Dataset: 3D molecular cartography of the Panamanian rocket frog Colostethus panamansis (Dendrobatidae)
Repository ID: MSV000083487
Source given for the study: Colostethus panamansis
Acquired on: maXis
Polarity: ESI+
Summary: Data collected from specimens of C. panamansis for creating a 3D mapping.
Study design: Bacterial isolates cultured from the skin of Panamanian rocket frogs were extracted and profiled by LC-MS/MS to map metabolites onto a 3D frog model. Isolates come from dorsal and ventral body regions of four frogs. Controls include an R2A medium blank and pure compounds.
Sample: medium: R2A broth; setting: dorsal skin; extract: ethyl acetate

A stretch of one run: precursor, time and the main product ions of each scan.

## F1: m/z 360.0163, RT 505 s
{105.0359, 34},
{149.0605, 13},
{163.0771, 100},
{164.0804, 11},
{212.1055, 5},
{304.1543, 5},
{317.1265, 5},
{319.1351, 5},
{331.2044, 5},
{332.9023, 5}

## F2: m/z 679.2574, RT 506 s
{337.1039, 61},
{338.1071, 19},
{365.1341, 100},
{365.2009, 7},
{366.1396, 27},
{425.8980, 6},
{517.5587, 6},
{585.7187, 6},
{617.1139, 7},
{622.0277, 9}

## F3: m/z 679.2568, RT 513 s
{136.0761, 7},
{207.0968, 9},
{248.0571, 7},
{290.9365, 8},
{337.1054, 41},
{338.1142, 16},
{365.1345, 100},
{366.1369, 47},
{562.9404, 8},
{622.0399, 11}

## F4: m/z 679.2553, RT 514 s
{173.0398, 6},
{296.0194, 7},
{337.1022, 43},
{338.1134, 8},
{349.9410, 6},
{365.0930, 7},
{365.1320, 100},
{366.1396, 24},
{452.0041, 6},
{482.9915, 6}

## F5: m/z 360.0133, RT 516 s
{105.0345, 59},
{149.0444, 6},
{149.0589, 9},
{163.0736, 100},
{164.0814, 13},
{205.8934, 6},
{281.0416, 8},
{317.0306, 6},
{318.0035, 6},
{331.2096, 7}

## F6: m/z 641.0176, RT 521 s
{235.0903, 24},
{319.1268, 24},
{339.9499, 26},
{348.0535, 26},
{409.0790, 27},
{518.0115, 28},
{570.6728, 29},
{591.9393, 25},
{602.0323, 100},
{603.0230, 33}

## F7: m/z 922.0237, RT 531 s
{245.0072, 8},
{337.1018, 12},
{380.9643, 8},
{564.8803, 7},
{565.7346, 7},
{623.0116, 7},
{643.9965, 10},
{738.7318, 6},
{779.7057, 10},
{922.0127, 100}

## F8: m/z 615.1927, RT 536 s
{102.0552, 8},
{185.0848, 11},
{254.1032, 6},
{301.0715, 12},
{337.1060, 100},
{338.1098, 15},
{339.1120, 10},
{353.0857, 5},
{512.8007, 5},
{517.0382, 5}

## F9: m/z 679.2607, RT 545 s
{156.8882, 8},
{234.0572, 7},
{302.0018, 10},
{337.1061, 49},
{352.9962, 7},
{365.0768, 9},
{365.1365, 100},
{365.1935, 7},
{366.1432, 24},
{405.9717, 11}

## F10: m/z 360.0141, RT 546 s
{105.0360, 21},
{106.0227, 7},
{130.0438, 8},
{133.1087, 7},
{163.0760, 100},
{164.0762, 12},
{181.0480, 9},
{257.0834, 7},
{277.1147, 9},
{323.1672, 8}

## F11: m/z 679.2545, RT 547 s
{197.0805, 5},
{217.1414, 5},
{263.0717, 6},
{267.1205, 5},
{337.1043, 40},
{338.1003, 6},
{365.1354, 100},
{366.1380, 29},
{570.9131, 4},
{622.0513, 5}

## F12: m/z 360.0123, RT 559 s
{105.0337, 80},
{105.9954, 8},
{111.0510, 8},
{143.1044, 8},
{149.0580, 25},
{163.0746, 100},
{179.1057, 12},
{181.0470, 8},
{187.9950, 7},
{297.9928, 10}

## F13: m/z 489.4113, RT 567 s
{139.1172, 6},
{236.8318, 5},
{249.1222, 6},
{251.0445, 5},
{322.8280, 6},
{330.9844, 6},
{426.3311, 5},
{444.3509, 100},
{445.3513, 17},
{489.4143, 24}

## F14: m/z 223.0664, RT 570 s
{105.0681, 80},
{139.1161, 74},
{165.0185, 60},
{181.1059, 66},
{183.0324, 69},
{190.9999, 68},
{196.0614, 48},
{205.1234, 93},
{207.0369, 89},
{209.0148, 100}

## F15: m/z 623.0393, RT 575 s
{331.9553, 9},
{393.9717, 16},
{413.9775, 12},
{415.9744, 12},
{455.9862, 16},
{475.9953, 15},
{477.9890, 33},
{540.0055, 84},
{558.0152, 28},
{623.0316, 100}

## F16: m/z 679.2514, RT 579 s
{164.0775, 5},
{337.1039, 59},
{338.1030, 15},
{339.1094, 5},
{365.0055, 6},
{365.1342, 100},
{366.1341, 21},
{389.9883, 5},
{473.1638, 5},
{580.9310, 5}

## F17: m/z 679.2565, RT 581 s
{333.1803, 6},
{335.1781, 7},
{337.1022, 40},
{338.1086, 12},
{339.1080, 6},
{365.1365, 100},
{366.1346, 13},
{622.0345, 8},
{637.2365, 13},
{649.9844, 5}

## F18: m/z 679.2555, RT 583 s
{209.1616, 6},
{217.1968, 7},
{275.1562, 6},
{288.1571, 6},
{337.1030, 49},
{338.1039, 18},
{365.1377, 100},
{366.1375, 20},
{375.2201, 6},
{601.9795, 6}

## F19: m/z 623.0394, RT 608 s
{331.9539, 12},
{393.9707, 21},
{415.9715, 13},
{455.9870, 16},
{475.9941, 25},
{477.9892, 30},
{540.0060, 77},
{541.0066, 12},
{558.0185, 21},
{623.0331, 100}

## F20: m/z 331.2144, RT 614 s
{95.0877, 3},
{105.0332, 17},
{107.1304, 2},
{111.0512, 2},
{149.0592, 100},
{150.0613, 12},
{225.0389, 5},
{229.1498, 3},
{240.2646, 4},
{277.2215, 2}

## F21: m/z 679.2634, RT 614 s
{150.1015, 6},
{172.0423, 6},
{203.1272, 5},
{335.2182, 15},
{337.1004, 46},
{338.1064, 20},
{365.1351, 100},
{366.1426, 18},
{677.0099, 6},
{677.3234, 5}

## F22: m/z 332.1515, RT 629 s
{96.9990, 3},
{105.0337, 24},
{149.0598, 100},
{150.0634, 19},
{183.1039, 3},
{223.0681, 5},
{225.0410, 16},
{227.0432, 3},
{275.1892, 4},
{299.0575, 4}

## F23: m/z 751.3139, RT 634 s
{103.1266, 2},
{147.0811, 2},
{337.1025, 6},
{349.2018, 2},
{437.1931, 100},
{437.2716, 3},
{438.1935, 19},
{439.1979, 4},
{659.2673, 4},
{749.2652, 12}

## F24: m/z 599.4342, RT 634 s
{148.1235, 9},
{152.1516, 12},
{169.0459, 7},
{337.1112, 12},
{349.9927, 7},
{365.1597, 7},
{407.1713, 7},
{431.2370, 7},
{510.2987, 8},
{599.4310, 100}

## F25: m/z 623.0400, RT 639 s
{393.9734, 19},
{413.9767, 14},
{415.9748, 8},
{455.9892, 17},
{475.9958, 18},
{477.9900, 25},
{540.0073, 80},
{541.0077, 8},
{558.0153, 24},
{623.0330, 100}

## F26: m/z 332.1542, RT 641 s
{105.0330, 12},
{123.1159, 3},
{149.0595, 100},
{150.0630, 11},
{151.0784, 4},
{155.0679, 4},
{225.0436, 6},
{226.0420, 5},
{227.0233, 5},
{235.1764, 3}

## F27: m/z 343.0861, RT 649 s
{105.0337, 100},
{149.0614, 65},
{153.9911, 20},
{228.9986, 14},
{232.9980, 18},
{265.0020, 49},
{267.0161, 28},
{269.0123, 23},
{285.0278, 45},
{287.0239, 25}

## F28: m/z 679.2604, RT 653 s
{126.0438, 2},
{243.0985, 2},
{337.1040, 60},
{338.1063, 6},
{363.2013, 2},
{365.1370, 100},
{365.1930, 4},
{366.1397, 19},
{367.2482, 2},
{518.3712, 2}

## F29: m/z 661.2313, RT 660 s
{337.1012, 16},
{345.1525, 5},
{351.1190, 10},
{365.1418, 4},
{381.1457, 4},
{425.1211, 8},
{539.2035, 4},
{600.4156, 4},
{600.4470, 5},
{661.2236, 100}

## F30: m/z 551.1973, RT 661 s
{105.0340, 14},
{149.0591, 100},
{150.0637, 5},
{179.1128, 3},
{181.0809, 3},
{333.0881, 6},
{337.0989, 6},
{352.0119, 3},
{548.3505, 5},
{549.3253, 4}
